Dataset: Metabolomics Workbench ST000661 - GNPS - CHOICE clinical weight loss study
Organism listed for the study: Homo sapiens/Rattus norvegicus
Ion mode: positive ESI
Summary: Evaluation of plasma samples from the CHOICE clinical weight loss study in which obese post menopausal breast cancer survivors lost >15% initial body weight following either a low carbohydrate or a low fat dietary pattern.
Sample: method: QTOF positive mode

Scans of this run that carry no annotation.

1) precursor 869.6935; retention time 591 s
MZ,Relative
547.471,305
548.474,467
570.460,136
571.472,305
572.474,577
573.485,559
574.489,980
575.502,350
576.505,603
595.471,219
596.474,560
597.485,254
598.488,612
599.503,118
600.505,197
602.518,92
834.713,118
852.714,999

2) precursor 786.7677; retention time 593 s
MZ,Relative
125.000,20
184.074,752
236.237,56
264.268,185
502.498,51
506.526,28
516.515,101
522.523,21
530.526,72
558.558,26
784.094,52
786.769,999

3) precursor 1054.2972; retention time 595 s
MZ,Relative
147.061,13
184.074,36
221.084,16
267.000,9
281.050,58
341.017,29
355.072,231
429.089,142
503.108,125
770.629,15
1054.305,999

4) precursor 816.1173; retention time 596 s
MZ,Relative
184.072,462
232.989,27
264.266,86
324.913,160
427.012,510
428.021,257
445.016,262
603.027,566
604.010,87
604.041,999
621.033,802
622.044,982
622.072,85
798.041,150
798.057,275
798.095,376
798.113,50

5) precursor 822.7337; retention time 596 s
MZ,Relative
184.080,21
521.444,104
522.435,21
523.451,105
524.463,102
525.464,19
525.491,70
526.479,32
547.461,49
548.485,88
549.474,114
550.479,19
553.494,28
575.504,34
576.505,57
577.503,118
805.700,37
822.735,999

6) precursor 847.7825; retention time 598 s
MZ,Relative
546.458,146
547.466,339
548.473,578
549.480,846
550.484,974
551.494,596
552.497,441
572.475,221
573.480,504
574.482,891
575.493,728
576.498,650
577.507,137
600.504,198
601.509,460
602.515,439
812.713,140
830.720,999

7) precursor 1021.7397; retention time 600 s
MZ,Relative
116.968,41
195.036,977
599.503,21
675.542,33
676.528,71
700.532,56
875.710,152
876.726,81
877.720,40
885.666,56
885.694,85
901.716,31
925.746,42
1021.732,999

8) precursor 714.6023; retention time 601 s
MZ,Relative
147.115,53
149.134,37
159.114,34
161.132,41
161.156,28
165.164,21
233.238,42
241.202,34
247.242,26
257.225,26
367.335,302
369.350,999
385.350,145
714.595,394

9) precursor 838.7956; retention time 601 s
MZ,Relative
236.238,74
264.269,50
523.469,51
549.487,149
551.503,999
558.560,104
565.482,204
577.518,771
579.535,185
761.499,39
773.529,40
791.553,37
821.729,39

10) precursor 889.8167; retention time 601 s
MZ,Relative
265.270,70
575.506,283
576.505,340
576.535,106
577.520,539
578.522,899
579.530,139
580.536,293
590.482,65
601.519,325
602.521,558
603.534,524
604.539,999
616.505,90
871.829,112
872.740,290
872.777,65
889.820,480

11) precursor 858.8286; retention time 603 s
MZ,Relative
263.237,33
559.471,139
561.487,999
563.502,88
573.487,261
575.502,53
585.487,41
587.502,275
599.503,573
601.516,73
823.714,45
841.726,309
856.031,25

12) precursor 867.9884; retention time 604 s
MZ,Relative
549.483,252
550.490,151
551.496,245
575.506,191
577.519,999
578.525,801
579.525,775
579.570,109
580.530,837
592.504,147
593.509,184
594.513,92
599.504,167
606.549,187
607.549,177
608.570,187
864.708,986
864.741,184

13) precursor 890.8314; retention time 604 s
MZ,Relative
262.253,21
264.267,26
575.500,195
577.520,78
591.497,67
601.517,44
603.532,999
610.587,39

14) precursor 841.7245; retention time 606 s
MZ,Relative
211.206,22
237.221,23
261.221,20
265.254,26
285.247,22
521.455,359
523.470,216
547.471,416
549.486,425
559.470,46
563.499,32
575.503,378
577.517,122
585.494,23
599.502,67
603.535,81
823.708,44
841.722,999

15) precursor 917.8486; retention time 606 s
MZ,Relative
550.495,104
575.500,132
576.503,201
601.516,441
602.518,993
603.533,413
604.536,999
618.505,125
620.526,135
629.563,126
799.614,115
827.658,171
851.713,168
899.760,150
899.858,179
900.775,245
903.732,302
914.764,101

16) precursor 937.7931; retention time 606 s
MZ,Relative
59.065,67
59.079,13
602.520,20
638.513,14
847.527,16
852.711,640
879.719,16
917.710,22
920.743,76
937.791,999

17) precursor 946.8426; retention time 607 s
MZ,Relative
293.226,26
311.237,48
337.274,31
339.289,55
599.503,116
601.518,999
623.503,28
625.518,178
647.503,284
649.517,253
929.759,223
943.779,37

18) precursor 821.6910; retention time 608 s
MZ,Relative
263.237,22
521.456,197
522.459,327
523.472,467
524.474,737
547.471,517
548.474,999
549.486,255
550.489,475
552.508,23
575.503,349
576.506,801
577.519,69
578.520,150
604.538,36
804.715,48
819.123,24

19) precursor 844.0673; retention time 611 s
MZ,Relative
263.254,133
264.267,999
265.268,667
559.560,775
587.585,794
589.596,597

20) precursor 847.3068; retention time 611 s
MZ,Relative
237.222,20
263.236,33
313.273,26
547.470,371
548.472,28
549.486,892
550.493,61
551.501,131
573.486,999
574.489,64
575.502,818
576.507,53
577.518,80
601.519,273
603.532,38
811.718,44
829.727,159
830.726,24

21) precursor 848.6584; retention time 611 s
MZ,Relative
547.469,92
548.474,254
549.481,527
550.490,745
551.492,727
552.506,145
553.509,100
573.486,253
574.488,780
575.494,999
576.506,650
577.509,689
578.518,63
601.512,62
602.521,203
603.527,253
830.724,54
831.729,191

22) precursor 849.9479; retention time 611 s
MZ,Relative
548.473,145
549.478,336
550.486,526
551.493,713
552.496,551
553.507,94
554.511,80
573.485,71
574.487,424
575.494,792
576.500,999
577.508,531
578.514,511
579.522,65
602.516,84
603.523,147
604.531,179
832.735,234

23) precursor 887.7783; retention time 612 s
MZ,Relative
239.238,58
245.226,57
263.237,110
313.273,83
319.263,54
337.274,65
339.290,60
549.489,44
573.485,697
575.501,999
577.514,271
599.500,888
601.517,663
837.729,74
855.741,239
869.839,58
872.759,83
887.769,973

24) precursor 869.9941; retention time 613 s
MZ,Relative
263.254,185
264.268,634
265.271,999
266.271,356
267.280,95
549.478,208
565.504,125
577.507,80
579.538,134
586.581,121
587.598,481
588.593,532
588.614,303
589.602,512
599.499,95
603.532,123
613.503,82
771.692,139

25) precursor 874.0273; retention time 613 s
MZ,Relative
261.221,78
263.236,94
264.240,50
313.273,58
573.485,379
574.488,572
575.499,765
576.503,999
577.516,307
578.519,404
599.500,651
600.503,926
601.517,265
602.518,441
604.535,49
838.733,167
856.742,732
870.999,79

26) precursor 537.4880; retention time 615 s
MZ,Relative
195.033,96
239.239,85
281.056,46
282.049,116
341.013,51
445.372,87
537.490,999

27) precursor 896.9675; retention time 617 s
MZ,Relative
239.236,21
293.226,33
311.237,62
313.274,55
549.486,32
551.503,999
575.500,43
597.490,21
599.506,30
623.503,438
879.740,153
893.920,22

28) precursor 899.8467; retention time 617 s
MZ,Relative
550.490,63
575.503,204
576.506,353
577.520,62
578.522,113
598.490,88
599.503,569
600.506,999
601.518,546
602.521,960
603.534,298
604.537,541
625.519,192
626.522,437
628.538,93
864.750,146
882.762,837
896.927,78

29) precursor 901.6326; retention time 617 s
MZ,Relative
575.498,214
576.506,388
577.510,109
578.519,154
599.502,421
600.504,953
601.514,733
602.519,999
603.529,576
604.537,683
605.543,112
625.523,125
626.524,400
628.533,124
882.755,131
883.770,141
884.773,287
899.795,172

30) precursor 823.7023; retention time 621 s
MZ,Relative
523.471,288
524.474,487
549.486,486
550.490,999
551.502,160
552.505,265
577.518,194
578.522,452
806.729,24

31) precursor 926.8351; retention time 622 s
MZ,Relative
287.238,82
339.289,117
340.292,109
577.517,117
578.522,203
579.524,181
602.523,118
603.532,338
604.538,851
605.540,999
625.514,195
626.521,582
627.525,693
628.536,78
629.539,89
652.536,209
653.539,302
909.779,777

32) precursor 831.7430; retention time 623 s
MZ,Relative
184.070,26
263.239,31
313.275,34
369.353,28
549.481,34
549.490,65
551.497,155
575.500,403
575.528,78
577.508,46
577.531,67
603.546,35
813.724,173
831.738,999

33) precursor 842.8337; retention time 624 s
MZ,Relative
236.237,56
250.254,26
264.267,153
264.288,14
364.354,9
392.389,16
559.445,11
586.590,150
614.608,41
784.608,18
840.177,9
842.831,999

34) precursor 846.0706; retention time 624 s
MZ,Relative
221.049,209
236.237,287
264.270,380
265.269,381
473.320,407
563.496,999
586.592,113
591.538,455
785.675,655

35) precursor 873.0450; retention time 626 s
MZ,Relative
237.225,28
239.235,25
251.242,26
263.238,37
551.493,42
573.489,356
575.502,999
577.516,176
590.599,45
599.504,553
601.516,348
601.552,49
616.593,34
634.615,29
837.732,63
855.752,263
857.756,128
870.012,27

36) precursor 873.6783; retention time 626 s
MZ,Relative
263.236,31
573.490,168
574.486,107
575.502,999
575.540,46
575.669,62
576.356,62
576.493,69
576.518,116
577.520,777
578.519,70
599.494,47
601.519,929
601.554,76
602.530,95
603.541,259
857.738,56
857.767,56

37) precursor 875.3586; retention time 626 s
MZ,Relative
263.237,38
265.252,26
339.289,21
573.487,24
575.503,924
576.506,48
577.519,866
578.522,46
601.519,999
602.525,49
603.532,109
857.759,117

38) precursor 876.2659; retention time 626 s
MZ,Relative
263.239,28
265.253,21
574.490,23
575.503,454
576.507,888
577.519,427
578.522,837
601.518,437
602.522,999
603.531,52
604.538,105
840.748,25
858.762,156
873.014,27

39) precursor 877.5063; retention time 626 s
MZ,Relative
263.232,43
265.253,46
574.490,66
575.503,286
575.531,63
576.504,842
577.513,999
578.521,942
579.523,617
580.536,96
601.520,282
602.522,853
603.527,855
604.537,300
605.534,154
841.779,50
859.769,151
875.793,47

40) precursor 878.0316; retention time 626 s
MZ,Relative
264.242,27
265.252,24
340.292,25
575.502,122
576.506,441
577.511,895
578.517,999
579.526,733
580.529,590
601.520,79
602.523,399
603.526,858
604.529,810
605.542,92
606.543,81
842.758,37
860.767,277
875.015,49

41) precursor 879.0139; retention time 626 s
MZ,Relative
265.246,38
314.279,33
575.494,98
576.506,275
577.509,626
578.514,918
579.521,999
580.528,589
581.533,408
602.526,224
603.525,544
604.530,901
605.535,505
606.544,93
607.548,62
843.771,75
860.796,34
861.769,243

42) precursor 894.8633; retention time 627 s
MZ,Relative
262.254,23
264.268,160
392.390,21
544.507,5
612.609,32
614.621,169
829.668,5
880.750,17
892.010,8
894.862,999

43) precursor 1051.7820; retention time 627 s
MZ,Relative
116.969,102
195.037,999
905.749,100
906.762,33
955.764,393
955.813,94
1051.784,647

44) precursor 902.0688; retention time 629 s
MZ,Relative
339.289,64
552.506,77
576.506,81
577.518,303
578.522,514
599.502,201
600.506,399
601.518,560
602.521,999
603.534,471
604.537,850
605.549,92
606.553,179
627.534,228
628.537,515
866.766,107
884.777,565
898.936,76

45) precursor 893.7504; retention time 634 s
MZ,Relative
59.066,61
60.086,18
323.100,38
551.491,74
577.505,20
577.523,100
578.531,126
601.522,41
637.518,32
828.662,24
891.817,137
893.755,999

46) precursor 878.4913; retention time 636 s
MZ,Relative
265.252,27
575.504,28
576.506,58
577.519,513
578.523,999
579.527,138
580.537,41
603.534,302
604.538,642
605.543,99
860.778,38

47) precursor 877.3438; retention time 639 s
MZ,Relative
575.505,151
577.518,999
578.522,81
579.533,120
603.534,876
604.540,58
605.548,56
870.752,48

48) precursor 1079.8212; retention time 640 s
MZ,Relative
116.968,67
184.070,41
195.036,728
195.069,19
603.533,33
907.750,16
1049.653,46
1079.832,999

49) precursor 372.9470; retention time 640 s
MZ,Relative
96.092,281
111.113,302
120.092,314
135.119,999
136.121,557
147.112,463
148.118,465
150.134,234
163.139,488
371.361,552

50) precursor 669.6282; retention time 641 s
MZ,Relative
95.088,27
147.118,29
148.118,28
161.135,55
162.133,42
180.182,25
204.189,23
217.190,33
234.229,34
245.219,36
259.239,26
260.243,26
288.287,30
369.351,196
370.354,838
371.359,999
372.361,435
669.627,463

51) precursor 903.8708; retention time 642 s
MZ,Relative
265.253,23
339.289,25
576.504,30
577.516,41
578.521,102
579.536,40
580.533,55
601.517,215
602.521,436
603.533,523
604.536,999
605.547,219
606.551,403
629.545,48
630.552,132
885.886,30
886.791,134
896.771,95

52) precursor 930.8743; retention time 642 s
MZ,Relative
578.520,97
579.523,104
601.517,388
603.532,149
604.535,145
605.545,317
606.552,407
607.556,398
627.532,206
628.536,438
629.543,745
630.553,604
631.559,999
632.569,107
633.576,361
656.565,88
657.571,145
913.814,507

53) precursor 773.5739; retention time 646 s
MZ,Relative
121.102,20
147.119,44
161.134,75
184.077,111
345.207,548
369.351,196
405.229,146
773.576,999

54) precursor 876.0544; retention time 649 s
MZ,Relative
263.231,40
265.253,27
313.275,51
575.501,584
576.506,999
577.517,388
578.521,663
578.554,81
601.513,396
601.562,33
602.520,894
603.528,48
604.539,140
630.560,42
840.752,64
857.719,97
857.852,24
858.764,160

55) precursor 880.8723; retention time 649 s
MZ,Relative
551.504,129
577.518,197
578.522,631
579.527,867
580.537,655
581.541,678
605.548,198
606.553,677
607.558,999
863.795,32
878.027,34

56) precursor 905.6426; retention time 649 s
MZ,Relative
265.253,30
577.518,79
578.523,74
603.534,569
604.537,638
605.549,836
606.554,999
607.564,51
608.570,44
631.567,87
632.569,103
883.770,26
887.804,21
888.811,59
902.986,31

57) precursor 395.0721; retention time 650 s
MZ,Relative
98.941,178
140.986,358
200.041,26
201.044,999
219.057,27
395.071,829

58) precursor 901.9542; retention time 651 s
MZ,Relative
578.509,54
600.508,55
601.524,361
602.522,999
603.538,303
604.502,27
604.536,554
604.613,41
606.903,37
628.530,61
628.554,28
655.546,38
866.768,55
884.783,219
884.809,33
887.735,33
898.956,22

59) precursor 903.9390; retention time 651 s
MZ,Relative
265.258,24
576.497,28
577.512,75
578.520,139
601.517,84
602.522,187
603.534,433
604.537,999
605.546,83
606.553,97
629.546,85
630.553,198
630.587,21
632.571,30
886.786,59

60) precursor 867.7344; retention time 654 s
MZ,Relative
579.533,555
580.537,999

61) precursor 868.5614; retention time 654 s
MZ,Relative
579.533,435
580.535,999
581.537,220

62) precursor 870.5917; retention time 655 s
MZ,Relative
184.073,24
575.512,171
579.553,172
580.532,999
581.547,766
582.545,832
583.558,388

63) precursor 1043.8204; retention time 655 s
MZ,Relative
116.971,39
195.037,999
1008.776,62
1025.904,62
1040.600,31
1040.666,47

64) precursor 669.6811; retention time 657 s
MZ,Relative
135.118,22
147.117,29
161.133,30
175.148,20
369.352,694
370.356,999

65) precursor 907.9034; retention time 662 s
MZ,Relative
577.517,69
578.523,118
580.538,29
605.550,512
606.553,999
607.565,314
608.569,587
633.581,84
634.584,184
904.981,23

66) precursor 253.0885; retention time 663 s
MZ,Relative
59.065,387
88.940,31
114.952,40
116.969,923
134.979,60
152.990,32
195.036,999
253.089,101

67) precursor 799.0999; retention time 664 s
MZ,Relative
217.019,575
393.030,38
411.048,999
587.056,112
605.073,262
781.077,48
799.107,185

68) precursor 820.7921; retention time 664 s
MZ,Relative
149.137,96
163.180,38
165.092,158
184.070,47
239.237,61
473.323,43
521.453,135
521.478,45
523.470,225
547.465,311
549.486,363
563.533,175
563.550,70
575.517,331
626.986,99
743.641,54
803.764,54
820.793,999

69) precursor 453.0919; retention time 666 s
MZ,Relative
217.017,290
217.032,48
259.066,999
453.087,185

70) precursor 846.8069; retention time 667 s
MZ,Relative
221.045,72
237.221,50
474.330,55
492.351,62
545.502,65
547.469,650
549.484,999
551.503,49
573.489,937
575.500,997
601.518,557
744.598,95
744.629,171
786.668,318
828.703,200
829.753,307
829.781,60
844.117,121

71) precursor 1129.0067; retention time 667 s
MZ,Relative
549.486,32
551.505,40
573.485,29
575.501,74
577.520,69
601.516,30
603.531,55
605.546,13
827.712,26
829.728,136
831.745,49
855.744,160
857.761,19
883.769,15
963.820,19
963.849,13
1111.986,43
1129.011,999

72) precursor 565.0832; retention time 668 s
MZ,Relative
116.969,58
159.015,21
195.036,315
226.904,22
268.951,60
310.996,127
329.007,200
353.043,23
371.055,999
565.091,107

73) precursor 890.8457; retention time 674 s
MZ,Relative
575.495,59
577.500,23
589.549,60
589.570,38
591.524,29
591.540,23
591.564,265
591.589,31
593.586,318
603.523,69
603.544,48
610.591,35
617.586,480
619.599,72
645.610,32
645.628,45
873.809,56
890.837,999

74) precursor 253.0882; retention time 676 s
MZ,Relative
59.064,375
88.939,23
114.954,36
116.968,786
134.978,53
152.990,25
195.036,999
253.089,82
